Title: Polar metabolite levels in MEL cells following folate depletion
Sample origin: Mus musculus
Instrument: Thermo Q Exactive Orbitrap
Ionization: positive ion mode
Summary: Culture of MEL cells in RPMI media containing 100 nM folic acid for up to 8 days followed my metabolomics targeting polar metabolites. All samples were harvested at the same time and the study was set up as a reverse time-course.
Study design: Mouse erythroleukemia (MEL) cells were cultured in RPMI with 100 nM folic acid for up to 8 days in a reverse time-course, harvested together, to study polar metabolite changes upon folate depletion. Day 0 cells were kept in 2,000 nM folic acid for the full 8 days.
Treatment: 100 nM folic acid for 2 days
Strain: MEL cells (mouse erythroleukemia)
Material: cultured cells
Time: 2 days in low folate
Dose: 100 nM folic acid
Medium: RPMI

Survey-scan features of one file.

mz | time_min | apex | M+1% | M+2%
808.583 | 1.64 | 2.5e7 | 51 | -
782.567 | 1.64 | 1.8e7 | 50 | -
806.567 | 1.64 | 1.7e7 | 47 | -
756.552 | 1.64 | 1.3e7 | 50 | -
810.598 | 1.64 | 1.1e7 | 49 | -
834.598 | 1.64 | 1.1e7 | 54 | 21
780.552 | 1.64 | 9.7e6 | 58 | -
770.603 | 1.64 | 8.8e6 | 52 | -
766.535 | 1.64 | 6.7e6 | 43 | -
794.602 | 1.64 | 6.6e6 | 54 | -
84.285 | 1.64 | 4.4e6 | - | -
754.536 | 1.64 | 4.1e6 | 40 | -
804.552 | 1.64 | 4.0e6 | 48 | -
766.572 | 1.64 | 3.4e6 | 48 | -
87.399 | 1.64 | 3.3e6 | - | -
796.618 | 1.64 | 3.2e6 | 45 | 27
149.023 | 1.64 | 3.1e6 | - | -
778.536 | 1.64 | 2.3e6 | 62 | -
818.604 | 1.64 | 2.2e6 | 47 | -
790.535 | 1.64 | 2.1e6 | 59 | -
820.619 | 1.64 | 2.1e6 | 50 | -
856.582 | 1.64 | 2.0e6 | 55 | -
84.396 | 1.64 | 1.8e6 | - | -
716.521 | 1.64 | 1.8e6 | 44 | -
792.551 | 1.64 | 1.8e6 | 43 | -
742.535 | 1.64 | 1.8e6 | - | -
87.511 | 1.64 | 1.6e6 | - | -
87.175 | 1.64 | 1.4e6 | - | -
84.283 | 1.64 | 1.2e6 | - | -
798.597 | 1.64 | 1.1e6 | - | -
771.570 | 1.64 | 1.0e6 | - | -
796.582 | 1.64 | 9.8e5 | 40 | -
794.565 | 1.64 | 9.3e5 | - | -
758.567 | 1.66 | 9.2e7 | 46 | -
730.537 | 1.66 | 2.5e7 | 41 | -
772.583 | 1.66 | 1.0e7 | 41 | -
744.552 | 1.66 | 6.0e6 | 46 | -
84.508 | 1.66 | 4.4e6 | - | -
692.557 | 1.66 | 3.8e6 | - | -
793.591 | 1.66 | 2.5e6 | - | -
690.541 | 1.66 | 2.1e6 | 38 | -
728.521 | 1.66 | 1.9e6 | 45 | -
692.521 | 1.66 | 1.6e6 | 41 | -
82.955 | 1.66 | 1.2e6 | - | -
81.170 | 1.66 | 1.1e6 | - | -
84.507 | 1.66 | 1.0e6 | - | -
721.589 | 1.66 | 9.7e5 | - | -
802.594 | 1.66 | 9.4e5 | - | -
820.581 | 1.66 | 9.4e5 | - | -
760.582 | 1.69 | 1.1e8 | 45 | 12
732.552 | 1.69 | 1.0e8 | 46 | 13
718.573 | 1.69 | 2.5e7 | 41 | 13
704.521 | 1.69 | 2.4e7 | 41 | -
744.589 | 1.69 | 2.0e7 | 51 | -
746.568 | 1.69 | 1.3e7 | 43 | 10
788.607 | 1.69 | 1.1e7 | 27 | -
678.505 | 1.69 | 9.4e6 | 42 | -
768.588 | 1.69 | 7.9e6 | 44 | -
718.537 | 1.69 | 5.6e6 | 47 | 26
742.573 | 1.69 | 3.6e6 | 46 | -
814.630 | 1.69 | 3.2e6 | 46 | -
716.557 | 1.69 | 3.0e6 | 48 | -
770.567 | 1.69 | 2.3e6 | - | -
81.505 | 1.69 | 2.0e6 | - | -
800.614 | 1.69 | 1.6e6 | 44 | -
701.557 | 1.69 | 1.2e6 | - | -
690.505 | 1.69 | 1.1e6 | 53 | -
774.560 | 1.69 | 1.1e6 | 42 | -
78.279 | 1.69 | 1.1e6 | - | -
79.841 | 1.69 | 1.0e6 | - | -
746.604 | 1.71 | 3.1e7 | 50 | 12
399.250 | 1.71 | 1.9e7 | 20 | 3
706.536 | 1.71 | 1.6e7 | 37 | 9
772.619 | 1.71 | 1.3e7 | 49 | 27
444.308 | 1.71 | 4.8e6 | 26 | 2
776.579 | 1.71 | 2.9e6 | 57 | -
774.596 | 1.71 | 2.8e6 | 51 | -
84.620 | 1.71 | 2.1e6 | - | -
676.489 | 1.71 | 2.0e6 | 42 | -
702.505 | 1.71 | 2.0e6 | 49 | -
748.545 | 1.71 | 1.3e6 | - | -
484.383 | 1.71 | 1.0e6 | 26 | -
730.570 | 1.71 | 9.8e5 | 54 | -
693.560 | 1.74 | 1.5e6 | - | -
676.453 | 1.74 | 1.3e6 | 45 | -
434.383 | 1.74 | 1.3e6 | 36 | -
81.392 | 1.74 | 1.2e6 | - | -
393.285 | 1.74 | 3.4e7 | 21 | 3
421.316 | 1.76 | 1.4e7 | 27 | 4
376.258 | 1.76 | 6.4e6 | 21 | 4
408.367 | 1.76 | 4.6e6 | 20 | -
650.438 | 1.76 | 2.4e6 | - | -
449.348 | 1.76 | 2.3e6 | - | -
391.341 | 1.76 | 2.0e6 | - | -
124.087 | 1.76 | 9.2e5 | - | -
436.399 | 1.78 | 4.5e6 | 24 | -
82.955 | 1.78 | 1.2e6 | - | -
703.573 | 1.81 | 3.1e6 | 37 | -
304.175 | 1.81 | 1.6e6 | 14 | -
380.336 | 1.81 | 1.1e6 | 17 | -
327.007 | 1.81 | 1.0e6 | 5 | 104
550.350 | 1.81 | 1.0e6 | - | -
651.441 | 1.81 | 9.5e5 | - | -
299.161 | 1.83 | 3.0e6 | 12 | -
344.219 | 1.83 | 1.7e6 | 12 | -
813.682 | 1.83 | 1.2e6 | - | -
568.339 | 1.83 | 9.7e5 | 43 | -
811.665 | 1.85 | 1.2e6 | - | -
228.149 | 1.85 | 9.5e5 | - | -
524.371 | 1.88 | 7.7e6 | - | -
522.355 | 1.88 | 1.5e7 | 30 | -
510.391 | 1.90 | 1.7e6 | - | -
544.338 | 1.90 | 1.5e6 | 28 | -
525.374 | 1.91 | 2.4e6 | - | -
496.339 | 1.93 | 3.1e7 | 26 | 5
482.360 | 1.93 | 9.5e6 | 26 | 5
494.323 | 1.93 | 5.4e6 | - | -
508.375 | 1.93 | 3.4e6 | 31 | -
480.308 | 1.93 | 1.3e6 | - | -
480.344 | 1.93 | 1.2e6 | 28 | -
454.292 | 1.93 | 1.1e6 | 25 | -
510.355 | 1.93 | 9.7e5 | 30 | -
520.339 | 1.93 | 1.6e6 | 34 | -
236.149 | 1.95 | 2.3e6 | - | -
113.059 | 1.95 | 2.3e6 | - | -
219.122 | 1.95 | 2.1e6 | - | -
217.107 | 1.95 | 1.9e6 | - | -
288.289 | 1.95 | 1.4e6 | - | -
264.180 | 1.95 | 1.3e6 | 19 | -
272.131 | 1.95 | 2.1e6 | 16 | 2
495.327 | 1.95 | 1.4e6 | - | -
468.308 | 1.97 | 3.5e6 | 26 | 6
251.185 | 1.97 | 1.2e6 | 14 | -
230.211 | 2.00 | 5.2e6 | 17 | -
275.269 | 2.02 | 1.7e6 | 20 | -
220.133 | 2.02 | 1.4e6 | - | -
216.195 | 2.02 | 1.3e6 | - | -
204.105 | 2.02 | 1.2e6 | - | -
181.170 | 2.02 | 9.5e5 | - | -
300.289 | 2.03 | 2.8e6 | - | -
432.279 | 2.05 | 1.1e6 | 20 | -
244.190 | 2.07 | 6.0e6 | 14 | -
226.180 | 2.07 | 4.0e6 | 11 | -
180.102 | 2.07 | 1.1e6 | - | -
289.248 | 2.07 | 4.4e6 | 18 | -
146.117 | 2.09 | 1.6e6 | - | -
388.253 | 2.09 | 1.5e6 | 19 | -
343.295 | 2.09 | 9.3e5 | - | -
193.143 | 2.12 | 9.9e5 | - | -
344.227 | 2.14 | 2.0e6 | 16 | 2
135.101 | 2.14 | 1.9e6 | - | -
164.074 | 2.14 | 9.5e5 | - | -
272.258 | 2.17 | 9.9e5 | 19 | 13
300.201 | 2.17 | 2.3e6 | 13 | 36
278.196 | 2.19 | 1.7e6 | 19 | -
243.099 | 2.19 | 1.6e6 | - | -
284.206 | 2.19 | 1.2e6 | 11 | -
239.148 | 2.21 | 5.5e6 | - | -
256.175 | 2.21 | 2.9e6 | 11 | 4
284.196 | 2.21 | 1.4e6 | 12 | -
239.139 | 2.21 | 1.4e6 | - | -
192.159 | 2.21 | 1.1e6 | - | -
196.097 | 2.26 | 1.1e6 | - | -
195.122 | 2.33 | 2.0e7 | 9 | 1
240.180 | 2.33 | 2.6e6 | 10 | -
212.149 | 2.36 | 1.6e6 | 11 | -
114.091 | 2.41 | 2.3e6 | 7 | -
332.331 | 2.46 | 3.6e6 | - | -
151.096 | 2.65 | 1.8e7 | 6 | 1
168.123 | 2.65 | 6.7e6 | 7 | -
74.096 | 2.65 | 2.0e6 | - | -
333.334 | 2.65 | 9.3e5 | 12 | -
196.154 | 2.67 | 2.6e6 | 8 | -
251.123 | 2.70 | 5.7e6 | - | -
170.045 | 2.70 | 4.7e6 | 8 | -
298.096 | 2.77 | 4.7e6 | 12 | 4
188.055 | 2.77 | 4.0e6 | 7 | -
130.086 | 2.82 | 4.5e6 | 6 | -
280.175 | 2.84 | 1.4e6 | - | -
206.066 | 2.84 | 1.1e6 | 9 | -
202.180 | 2.89 | 2.6e6 | - | -
123.055 | 3.04 | 7.2e7 | 6 | -
187.053 | 3.04 | 4.4e6 | - | -
170.092 | 3.16 | 5.1e6 | 8 | 1
74.096 | 3.16 | 1.5e6 | - | -
355.063 | 3.21 | 3.7e6 | 19 | 4
124.087 | 3.33 | 1.5e6 | - | -
170.081 | 3.48 | 4.1e6 | - | -
232.154 | 3.65 | 3.2e6 | 11 | -
171.084 | 3.67 | 3.6e6 | 6 | -
152.070 | 3.67 | 2.2e6 | 10 | -
118.123 | 3.67 | 1.0e6 | 8 | -
271.074 | 3.77 | 2.1e6 | - | -
168.065 | 3.82 | 2.5e6 | 8 | -
124.087 | 3.91 | 1.2e6 | - | -
134.027 | 4.42 | 1.1e6 | - | -
242.099 | 4.42 | 9.6e5 | - | -
182.165 | 4.45 | 1.2e6 | - | -
220.118 | 4.52 | 2.1e7 | 10 | -
245.095 | 4.52 | 2.9e6 | 12 | -
